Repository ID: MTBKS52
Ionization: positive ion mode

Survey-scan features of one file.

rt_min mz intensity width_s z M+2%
17.47 540.551 3.5e1 4 - -
17.47 692.677 3.1e1 5 - -
17.47 728.713 2.2e1 5 - -
17.48 611.653 2.2e1 5 - -
17.49 576.545 3.6e1 10 - -
17.49 660.631 3.5e1 5 - -
17.49 548.533 3.1e1 5 - -
17.50 538.543 3.6e1 7 - -
17.50 591.571 3.1e1 4 - -
17.50 661.650 3.0e1 9 - -
17.50 673.651 2.6e1 5 - -
17.50 443.341 1.7e1 6 - -
17.50 536.522 3.6e1 13 - -
17.50 599.530 2.2e1 5 - -
17.51 712.681 2.1e1 3 - -
17.51 171.156 1.5e1 8 - -
17.52 643.598 2.6e1 5 - -
17.52 551.535 2.6e1 5 - -
17.52 677.666 2.2e1 3 - -
17.52 173.082 1.6e1 4 - -
17.52 583.486 1.0e1 5 - -
17.53 702.684 2.7e1 5 - -
17.53 339.359 2.5e1 10 - -
17.53 537.518 2.2e1 6 - -
17.53 716.693 2.1e1 4 - -
17.54 182.196 3.3e1 8 - -
17.54 577.545 3.2e1 5 - -
17.54 601.538 2.6e1 4 - -
17.54 111.021 9.1e0 9 - -
17.54 469.941 6.1e0 7 - -
17.55 688.669 3.4e1 6 - -
17.55 672.627 2.8e1 4 - -
17.55 574.536 2.7e1 7 - -
17.55 611.633 2.3e1 6 - -
17.55 600.549 2.2e1 4 - -
17.55 707.677 2.1e1 4 - -
17.55 556.584 1.9e1 4 - -
17.55 543.470 1.3e1 5 - -
17.55 595.482 1.2e1 5 - -
17.56 576.552 3.1e1 4 - -
17.56 526.537 2.6e1 5 - -
17.56 129.989 2.0e1 3 - -
17.56 683.632 2.3e1 6 - -
17.56 528.561 1.3e1 4 - -
17.56 406.330 1.3e1 4 - -
17.57 645.619 2.7e1 3 - -
17.57 639.658 1.9e1 4 - -
17.57 726.685 1.6e1 3 - -
17.58 128.145 3.4e1 3 - -
17.58 825.713 2.7e1 2 - -
17.58 639.539 1.5e1 5 - -
17.59 781.200 3.1e1 3 - -
17.60 666.669 3.3e1 5 - -
17.60 615.573 2.7e1 4 - -
17.60 544.492 1.2e1 4 - -
17.60 136.022 9.1e0 5 - -
17.61 678.661 3.6e1 4 - -
17.61 690.663 3.5e1 6 - -
17.61 693.686 2.4e1 4 - -
17.61 145.988 2.2e1 7 - -
17.61 102.094 1.6e1 4 - -
17.61 902.750 1.5e1 3 - -
17.61 696.662 2.9e1 5 - -
17.61 509.495 1.3e1 7 - -
17.61 147.982 1.2e1 5 - -
17.61 462.858 1.1e1 4 - -
17.62 605.589 2.9e1 5 - -
17.62 575.545 2.4e1 7 - -
17.62 707.672 2.1e1 5 - -
17.62 666.847 1.8e1 5 - -
17.62 587.531 1.6e1 7 - -
17.62 511.506 1.4e1 8 - -
17.63 776.764 1.8e1 11 - -
17.63 748.715 1.8e1 8 - -
17.63 462.847 1.4e1 4 - -
17.64 710.697 3.7e1 5 - -
17.64 562.526 2.4e1 4 - -
17.64 215.131 1.5e1 4 - -
17.65 582.603 3.7e1 10 - -
17.65 690.697 3.0e1 5 - -
17.65 722.687 2.9e1 4 - -
17.65 677.676 2.2e1 3 - -
17.65 685.644 1.8e1 4 - -
17.66 720.724 3.7e1 4 - -
17.66 645.613 2.9e1 9 - -
17.66 826.702 2.1e1 6 - -
17.66 520.495 2.0e1 4 - -
17.67 554.567 3.3e1 5 - -
17.67 702.882 2.9e1 7 - -
17.67 561.518 2.8e1 12 - -
17.67 802.799 2.5e1 5 - -
17.67 401.943 2.5e1 8 - -
17.67 533.473 2.3e1 5 - -
17.67 639.569 2.2e1 6 - -
17.67 612.648 1.6e1 5 - -
17.67 575.407 1.1e1 5 - -
17.67 129.990 2.4e1 12 - -
17.67 547.505 2.0e1 10 - -
17.67 511.518 1.7e1 5 - -
17.68 642.595 3.4e1 8 - -
17.68 538.533 3.3e1 5 - -
17.68 629.566 3.2e1 8 - -
17.68 670.613 2.9e1 8 - -
17.68 401.948 2.4e1 9 - -
17.68 545.492 2.3e1 6 - -
17.68 656.616 2.0e1 4 - -
17.69 540.553 3.0e1 6 - -
17.69 766.726 2.5e1 7 - -
17.69 542.577 2.1e1 3 - -
17.69 506.470 1.7e1 5 - -
17.69 242.934 1.4e1 4 - -
17.70 603.568 3.3e1 5 - -
17.70 549.526 2.4e1 7 - -
17.70 726.677 2.2e1 5 - -
17.71 657.605 2.8e1 3 - -
17.71 627.584 2.7e1 5 - -
17.71 521.488 2.5e1 7 - -
17.71 599.533 2.4e1 4 - -
17.71 742.685 2.2e1 5 - -
17.71 724.611 1.3e1 4 - -
17.72 635.620 3.7e1 4 - -
17.72 825.697 3.2e1 6 - -
17.72 572.529 2.2e1 6 - -
17.72 600.574 2.1e1 5 - -
17.72 757.695 1.7e1 5 - -
17.72 496.474 1.7e1 6 - -
17.72 690.687 3.8e1 4 - -
17.72 663.641 3.7e1 5 - -
17.72 579.556 3.6e1 4 - -
17.72 538.545 3.5e1 4 - -
17.72 605.575 3.5e1 5 - -
17.72 745.699 1.7e1 3 - -
17.73 577.553 3.5e1 10 - -
17.73 676.669 3.5e1 8 - -
17.73 548.523 3.4e1 17 - -
17.73 714.686 1.7e1 2 - -
17.73 570.489 1.7e1 6 - -
17.73 304.972 1.6e1 3 - -
17.74 575.532 3.6e1 5 - -
17.74 559.507 3.0e1 5 - -
17.74 413.279 2.0e1 4 - -
17.74 547.496 2.0e1 3 - -
17.74 531.476 1.6e1 7 - -
17.75 406.336 1.6e1 5 - -
17.76 619.599 3.7e1 4 - -
17.76 661.629 3.6e1 6 - -
17.76 589.557 3.5e1 4 - -
17.76 548.514 2.7e1 4 - -
17.76 686.661 2.5e1 5 - -
17.76 746.729 1.3e1 5 - -
17.76 495.469 1.2e1 4 - -
17.76 355.288 7.1e0 4 - -
17.77 273.171 3.5e1 3 - -
17.77 660.642 3.4e1 3 - -
17.77 536.526 3.2e1 3 - -
17.77 663.673 3.1e1 4 - -
17.77 673.634 2.8e1 5 - -
17.77 512.524 2.0e1 4 - -
17.77 508.487 1.7e1 2 - -
17.77 529.450 1.4e1 5 - -
17.78 550.546 3.7e1 4 - -
17.78 614.564 2.9e1 5 - -
17.78 672.645 2.9e1 8 - -
17.78 555.564 1.8e1 5 - -
17.78 768.726 1.8e1 3 - -
17.79 659.625 3.1e1 5 - -
17.81 612.655 1.8e1 4 - -
17.82 107.967 3.6e1 4 - -
17.83 139.929 2.5e1 3 - -
17.83 399.823 3.4e1 3 - -
17.83 391.798 2.9e1 5 - -
17.83 434.724 2.6e1 5 - -
17.83 124.961 2.4e1 6 - -
17.84 126.969 2.9e1 5 - -
17.84 359.818 2.3e1 4 - -
17.84 477.725 1.8e1 6 - -
17.85 187.969 2.3e1 9 - -
17.86 354.840 3.5e1 4 - -
17.86 391.788 2.9e1 5 - -
17.86 404.800 2.1e1 4 - -
17.87 262.865 2.1e1 2 - -
17.87 139.468 2.1e1 4 - -
17.87 456.747 1.6e1 2 - -
17.88 240.895 2.4e1 4 - -
17.88 362.803 1.7e1 4 - -
17.88 130.013 1.6e1 4 - -
17.89 229.860 7.1e0 3 - -
17.89 133.931 3.8e1 4 - -
17.89 291.871 1.4e1 4 - -
17.90 160.962 1.3e1 4 - -
17.90 261.891 9.1e0 3 - -
17.91 427.768 1.3e1 3 - -
17.91 148.477 8.8e0 3 - -
17.92 299.901 3.5e1 5 - -
17.92 126.967 2.8e1 4 - -
17.92 129.955 1.8e1 4 - -
17.93 110.523 3.4e1 4 - -
17.93 137.992 3.3e1 9 - -
17.93 295.881 2.0e1 6 - -
17.93 163.992 1.6e1 6 - -
17.94 153.959 2.3e1 3 - -
17.94 131.975 2.0e1 5 - -
17.94 151.951 1.4e1 6 - -
17.94 201.011 2.7e1 5 - -
17.94 140.998 1.7e1 3 - -
17.95 512.835 3.7e1 5 - -
17.95 300.901 3.0e1 7 - -
17.95 117.939 2.6e1 15 - -
17.95 138.994 2.3e1 4 - -
17.95 102.031 7.4e0 3 - -
17.96 146.974 2.1e1 4 - -
17.96 136.461 1.6e1 6 - -
17.96 160.978 1.0e1 5 - -
17.96 130.016 8.4e0 3 - -
17.96 105.960 5.1e0 4 - -
17.97 262.871 2.9e1 6 - -
17.97 597.657 1.3e1 3 - -
17.97 112.521 1.2e1 2 - -
17.97 296.845 1.1e1 2 - -
17.98 144.989 3.2e1 7 - -
17.99 129.958 1.5e1 4 - -
17.99 238.370 1.4e1 3 - -
17.99 321.904 6.1e0 5 - -
18.00 180.990 1.6e1 3 - -
18.00 235.882 8.1e0 4 - -
18.00 410.772 6.9e0 6 - -
18.00 263.877 3.4e1 4 - -
18.00 111.521 1.2e1 10 - -
18.00 127.979 9.6e0 3 - -
18.01 125.471 1.4e1 3 - -
18.01 254.924 1.0e1 6 - -
18.01 479.719 7.1e0 3 - -
18.01 464.772 4.1e0 4 - -
18.02 512.828 3.1e1 8 - -
18.02 125.964 9.0e0 5 - -
18.03 300.915 1.8e1 5 - -
18.03 129.954 1.5e1 3 - -
18.03 274.344 6.1e0 4 - -
18.03 100.932 4.1e0 3 - -
18.04 217.861 1.4e1 6 - -
18.04 122.968 8.1e0 4 - -
18.05 478.735 1.6e1 3 - -
18.05 113.018 7.1e0 4 - -
18.05 272.917 5.1e0 5 - -
18.05 256.890 3.2e1 5 - -
18.05 597.664 2.3e1 4 - -
18.05 127.460 1.5e1 7 - -
18.06 274.874 1.6e1 3 - -
18.06 117.962 1.2e1 5 - -
18.07 420.790 1.1e1 6 - -
18.08 509.724 2.8e1 3 - -
18.08 131.936 8.1e0 4 - -
18.09 481.734 1.5e1 6 - -
18.09 193.921 6.3e0 3 - -
18.09 153.947 5.2e0 4 - -
18.10 276.905 2.9e1 15 - -
18.10 126.967 1.6e1 3 - -
18.10 186.425 5.1e0 6 - -
18.11 248.872 1.5e1 7 - -
18.11 114.605 4.1e0 5 - -
18.11 241.888 2.5e1 5 - -
18.11 153.002 1.4e1 3 - -
18.11 137.987 1.0e1 4 - -
18.12 206.928 7.1e0 5 - -
18.12 325.828 3.0e0 6 - -
18.13 262.868 1.9e1 8 - -
18.13 131.978 1.6e1 5 - -
18.14 165.993 6.1e0 4 - -
18.14 138.973 6.1e0 7 - -
18.14 550.676 4.1e0 3 - -
18.15 276.898 2.1e1 5 - -
18.15 406.808 1.3e1 4 - -
18.15 158.005 9.1e0 7 - -
18.15 100.015 6.1e0 5 - -
18.16 115.973 3.3e1 3 - -
18.16 156.973 2.3e1 5 - -
18.16 126.974 2.1e1 4 - -
18.16 293.862 1.2e1 3 - -
18.16 598.650 1.0e1 3 - -
18.16 101.971 7.0e0 4 - -
18.16 143.152 4.1e0 5 - -
18.18 453.785 2.9e1 6 - -
18.18 238.375 9.1e0 5 - -
18.19 140.999 1.2e1 4 - -
18.19 136.463 7.1e0 3 - -
18.19 131.932 6.1e0 3 - -
18.19 129.961 5.1e0 4 - -
18.20 145.962 1.8e1 4 - -
18.20 230.890 1.0e1 4 - -
18.21 115.970 3.8e1 6 - -
18.22 178.992 5.1e0 6 - -
18.22 412.781 5.9e0 5 - -
18.23 117.939 3.2e1 6 - -
18.23 151.957 1.0e1 4 - -
18.23 131.978 8.1e0 5 - -
18.23 528.703 5.1e0 3 - -
18.24 217.860 1.3e1 6 - -
18.24 225.900 7.1e0 4 - -
18.24 243.889 6.8e0 4 - -
18.24 237.884 5.1e0 5 - -
18.25 112.962 2.5e1 10 - -
18.25 109.023 3.0e0 6 - -
18.25 148.479 2.0e0 5 - -
18.27 318.807 1.5e1 7 - -
18.27 361.802 8.4e0 5 - -
18.27 176.982 6.1e0 5 - -
18.27 242.894 6.1e0 5 - -
18.27 110.973 4.6e0 4 - -
18.27 114.664 3.6e0 5 - -
18.27 641.107 2.0e0 4 - -
18.29 308.910 2.0e0 5 - -
18.30 187.970 8.1e0 4 - -
18.31 195.917 3.0e0 4 - -
18.32 140.965 1.6e1 3 - -
18.32 112.020 6.1e0 7 - -
18.32 156.970 1.7e1 4 - -
18.32 147.981 9.1e0 3 - -
18.33 241.892 1.7e1 3 - -
18.33 163.948 1.1e1 3 - -
18.33 100.933 7.1e0 8 - -
18.33 420.785 5.1e0 4 - -
18.33 102.018 4.1e0 4 - -
18.33 100.017 3.0e0 6 - -
18.34 143.961 3.6e1 2 - -
18.34 154.996 2.6e1 5 - -
18.34 149.957 1.0e1 4 - -
18.35 117.939 2.3e1 5 - -
18.37 341.842 4.1e0 7 - -
18.37 103.952 3.0e0 5 - -
18.38 147.962 4.1e0 4 - -
18.38 139.030 4.1e0 6 - -
18.39 101.941 3.0e0 5 - -
18.40 146.937 1.0e1 8 - -
18.40 109.955 4.1e0 5 - -
18.41 455.758 2.0e0 3 - -
18.42 184.993 1.3e1 5 - -
18.42 112.959 9.9e0 6 - -
18.43 144.964 4.3e0 4 - -
18.43 419.784 2.0e0 4 - -
18.43 156.971 1.1e1 3 - -
18.44 338.853 6.1e0 4 - -
18.45 143.963 3.7e1 10 - -
18.45 117.941 2.3e1 6 - -
18.46 235.871 1.0e1 6 - -
18.46 124.960 5.1e0 3 - -
18.47 115.975 1.6e1 4 - -
18.47 201.005 2.0e0 5 - -
18.48 145.933 3.4e1 8 - -
18.48 156.976 9.1e0 4 - -
18.48 108.968 3.9e0 7 - -
18.49 303.898 1.3e1 4 - -
18.50 235.878 7.1e0 4 - -
18.51 142.965 3.7e1 9 - -
18.51 137.975 7.1e0 4 - -
18.51 218.871 3.0e0 5 - -
18.52 139.031 5.1e0 3 - -
18.52 230.880 3.0e0 4 - -
18.52 281.893 2.0e0 6 - -
18.55 246.870 2.6e1 14 - -
18.55 512.841 6.1e0 4 - -
18.55 100.510 3.0e0 5 - -
18.57 139.970 3.4e1 14 - -
18.57 147.952 5.1e0 4 - -
18.58 182.980 2.8e1 4 - -
18.58 117.935 2.7e1 7 - -
18.60 145.938 3.1e1 3 - -
18.60 101.966 6.1e0 4 - -
18.60 154.974 1.3e1 4 - -
18.60 184.985 1.0e1 4 - -
18.61 111.971 1.1e1 5 - -
18.61 289.867 4.1e0 4 - -
18.61 239.896 3.0e0 4 - -
18.62 159.973 2.3e1 9 - -
18.62 135.952 1.9e1 4 - -
18.62 480.715 4.1e0 4 - -
18.63 112.956 8.1e0 4 - -
18.63 149.958 6.1e0 4 - -
18.64 118.945 3.7e1 21 - -
18.64 509.738 2.0e0 5 - -
18.65 111.031 6.1e0 3 - -
18.65 258.887 2.9e1 5 - -
18.65 163.944 1.4e1 6 - -
18.66 159.975 2.4e1 5 - -
18.66 263.877 1.9e1 5 - -
18.66 140.993 5.0e0 3 - -
18.71 258.891 3.6e1 5 - -
18.71 158.003 9.5e0 4 - -
18.71 186.964 3.6e1 5 - -
18.72 102.093 5.1e0 6 - -
18.73 408.792 1.6e1 5 - -
18.75 159.971 2.2e1 10 - -
18.75 138.969 3.0e0 6 - -
18.76 137.971 6.1e0 10 - -
18.77 101.970 3.0e0 3 - -
18.80 246.866 1.9e1 3 - -
18.80 176.979 4.1e0 5 - -
18.81 135.950 2.9e1 8 - -
18.81 114.965 1.3e1 6 - -
18.82 146.943 2.0e1 6 - -
18.82 126.969 7.1e0 3 - -
